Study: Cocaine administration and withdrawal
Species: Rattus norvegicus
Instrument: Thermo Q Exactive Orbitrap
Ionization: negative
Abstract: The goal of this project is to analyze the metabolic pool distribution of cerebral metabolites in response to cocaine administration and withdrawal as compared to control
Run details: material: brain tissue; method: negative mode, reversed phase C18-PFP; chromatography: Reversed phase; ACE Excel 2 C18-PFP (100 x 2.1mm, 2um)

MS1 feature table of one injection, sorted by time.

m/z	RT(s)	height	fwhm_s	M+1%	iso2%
267.2	302	5.0e4	4	-	-
223.2	302	8.5e4	2	12	-
243.2	303	6.5e5	1	13	-
112.0	303	1.5e5	276	-	-
221.2	304	1.8e6	2	15	-
269.2	304	2.6e5	5	19	-
277.1	305	5.1e5	2	19	-
197.1	305	1.6e5	2	13	-
255.2	305	1.3e5	2	16	-
327.3	305	5.4e4	2	37	-
317.2	305	6.6e4	2	-	-
249.2	306	2.5e5	2	15	5
241.2	308	1.1e5	2	15	-
659.3	308	7.8e4	2	28	-
681.3	308	4.4e4	2	32	-
271.2	308	4.1e5	3	20	3
317.2	308	2.5e5	2	19	-
635.3	308	4.8e5	2	27	6
295.3	308	1.9e5	3	21	-
657.3	308	1.8e5	2	36	-
267.2	309	5.9e4	2	-	-
223.1	310	2.0e6	2	14	-
391.4	310	6.6e4	3	-	-
293.1	310	6.5e4	2	27	-
247.2	310	9.4e6	2	16	2
211.2	310	2.5e5	2	11	-
363.3	310	1.1e5	2	-	-
494.9	310	9.6e4	2	-	-
199.2	310	1.2e6	2	13	2
330.3	310	5.3e4	2	-	-
661.3	311	2.9e5	2	33	11
683.3	311	1.1e5	2	39	-
445.2	312	8.2e4	2	38	-
397.1	312	7.1e4	2	-	-
339.4	313	5.0e4	7	-	-
265.2	313	7.0e4	2	20	-
261.2	313	5.3e4	2	21	-
225.2	314	6.6e6	2	15	2
286.2	314	7.4e4	2	25	-
270.9	314	6.8e4	2	-	-
663.3	314	5.5e4	2	37	-
297.2	314	6.6e5	2	20	-
498.9	314	2.3e5	1	-	-
294.8	314	1.1e5	2	23	-
475.1	314	9.6e4	2	22	-
273.2	314	7.7e4	2	-	-
498.3	314	6.7e4	4	-	-
501.1	314	5.8e4	2	-	-
249.2	314	1.2e7	2	17	-
237.2	314	7.0e4	3	-	-
438.6	314	6.9e4	2	-	-
474.6	314	5.1e4	2	-	-
213.2	315	1.7e7	2	13	1
299.2	315	1.3e6	2	16	-
426.9	315	3.6e5	2	31	7
258.8	315	9.2e4	2	19	-
591.3	315	8.2e4	2	32	-
439.2	315	6.7e4	2	-	-
293.3	315	4.6e4	2	-	-
275.2	316	3.6e6	2	16	2
233.2	316	7.5e4	2	12	-
320.8	316	4.5e4	2	-	-
263.2	317	6.4e4	2	22	-
395.0	317	5.2e4	3	35	-
311.2	317	5.7e5	2	20	7
287.2	317	5.5e4	2	-	-
606.8	317	5.3e4	3	-	-
251.2	317	4.9e6	2	17	-
239.2	317	1.5e6	1	15	3
617.3	317	1.1e6	2	28	-
398.8	317	5.7e5	4	19	5
354.8	317	4.3e5	3	18	-
291.2	317	7.2e4	2	33	-
518.3	317	6.4e4	1	-	-
607.2	317	4.8e4	2	-	-
281.3	318	1.3e6	3	23	6
615.2	318	5.0e4	2	-	-
254.4	318	3.7e6	1	-	-
593.3	318	8.9e5	2	27	-
353.2	318	6.1e4	1	-	-
876.3	318	5.7e4	5	-	-
354.0	318	5.4e4	3	-	-
227.2	318	1.4e7	2	14	2
494.2	318	2.0e5	1	30	9
272.9	318	1.2e5	2	-	-
397.5	318	8.4e4	2	-	-
482.1	318	7.6e4	1	-	-
656.7	319	1.6e5	2	55	-
455.1	319	1.3e5	2	-	-
528.3	319	1.1e5	4	-	-
505.4	319	8.5e4	2	-	-
445.5	319	5.0e4	3	-	-
289.4	319	4.9e4	2	-	-
917.3	319	4.9e4	3	-	-
301.2	319	3.9e7	2	21	2
277.2	319	2.5e7	2	19	2
602.7	319	2.0e6	1	-	-
569.3	319	9.5e5	2	38	7
579.8	319	4.6e5	2	-	-
602.0	319	4.3e5	2	-	-
